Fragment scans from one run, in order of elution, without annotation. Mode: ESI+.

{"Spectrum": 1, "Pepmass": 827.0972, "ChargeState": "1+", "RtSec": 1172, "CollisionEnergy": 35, "mz": [404.9395,422.9609,440.9030,596.9468,598.9404,614.8878,616.8063,632.7428,634.2880,635.0162,772.7438,790.7100,808.2449,808.8699], "abundance": [21,40,51,27,22,40,58,18,11,14,33,100,20,90]}

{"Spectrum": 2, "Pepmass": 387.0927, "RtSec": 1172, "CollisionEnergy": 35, "mz": [123.0989,155.0271,177.0648,207.2300,225.1994,333.2291,350.1195,351.0698,353.9371,354.9763,355.9187,369.0340,370.9510,371.9518], "abundance": [8,9,43,25,65,10,4,60,16,4,10,100,6,23]}

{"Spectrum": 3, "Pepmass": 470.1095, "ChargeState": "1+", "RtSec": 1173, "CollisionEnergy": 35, "mz": [179.1158,202.1197,217.0882,219.1218,251.0304,340.9531,348.1207,380.0686,395.0824,412.0620], "abundance": [3,2,4,28,8,19,100,97,3,2]}

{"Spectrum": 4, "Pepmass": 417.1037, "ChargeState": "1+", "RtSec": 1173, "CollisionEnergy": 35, "mz": [207.1962,254.7188,284.3052,302.2266,327.1774,328.9401,357.1228,365.7356,373.3015,385.1264,399.0445,401.3362,402.1640,407.6877], "abundance": [18,18,39,17,19,33,25,26,28,33,100,21,23,23]}

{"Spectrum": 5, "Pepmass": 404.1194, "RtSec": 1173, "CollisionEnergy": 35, "mz": [176.9958,202.2504,225.2167,249.0652,290.1260,291.0147,303.9614,330.0861,331.0505,362.2693,376.0194,377.0732,385.4368,389.1015], "abundance": [100,34,15,21,41,97,18,41,57,37,53,19,13,18]}

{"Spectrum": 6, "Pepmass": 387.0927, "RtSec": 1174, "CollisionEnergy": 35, "mz": [155.1266,165.1209,177.1536,207.1894,225.1212,351.0629,353.0964,354.0951,355.3951,356.1073,368.4549,369.1186,370.9261,371.8911], "abundance": [24,5,4,26,100,31,5,19,7,16,11,36,7,40]}

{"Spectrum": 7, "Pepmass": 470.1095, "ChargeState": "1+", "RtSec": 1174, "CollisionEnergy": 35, "mz": [217.1446,219.0838,250.9941,340.9557,348.1172,380.0590,394.9186,411.9956], "abundance": [3,27,10,17,100,94,2,3]}

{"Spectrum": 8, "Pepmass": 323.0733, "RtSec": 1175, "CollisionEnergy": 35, "mz": [105.0466,152.0652,176.8608,194.0088,249.1253,306.0194], "abundance": [5,45,2,100,5,11]}

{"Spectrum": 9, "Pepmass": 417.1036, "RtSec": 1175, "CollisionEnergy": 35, "mz": [191.1951,298.7415,327.0525,329.2815,345.8927,357.2195,358.0805,359.3806,375.1416,386.2805,387.2683,398.1225,399.1180,407.9854], "abundance": [42,28,35,100,24,23,23,48,34,58,22,62,65,48]}

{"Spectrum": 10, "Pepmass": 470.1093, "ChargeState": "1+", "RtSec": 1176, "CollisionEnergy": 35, "mz": [179.1595,201.9978,217.1523,219.0579,251.1159,340.9007,348.0941,380.0661,411.9756], "abundance": [3,2,3,27,7,17,100,100,3]}

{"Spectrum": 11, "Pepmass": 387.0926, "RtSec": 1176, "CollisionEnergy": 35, "mz": [155.0987,177.1953,207.1910,225.1773,339.0244,340.0819,350.9785,354.0883,355.3197,355.9525,368.4319,369.1396,371.3863,372.0076], "abundance": [31,14,33,100,6,9,56,48,10,24,15,40,29,45]}

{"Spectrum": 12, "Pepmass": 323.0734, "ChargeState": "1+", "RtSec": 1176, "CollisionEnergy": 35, "mz": [105.0179,151.9937,177.0159,193.9975,249.1127,304.9989,306.0099], "abundance": [6,48,2,100,4,2,7]}

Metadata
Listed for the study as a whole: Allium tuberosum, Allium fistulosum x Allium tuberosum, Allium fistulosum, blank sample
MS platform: LTQ-FT (Thermo Fisher Scientific)
Run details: cultivar: Nakamidori; tissue: leaf; organism: Allium fistulosum x Allium tuberosum
Title: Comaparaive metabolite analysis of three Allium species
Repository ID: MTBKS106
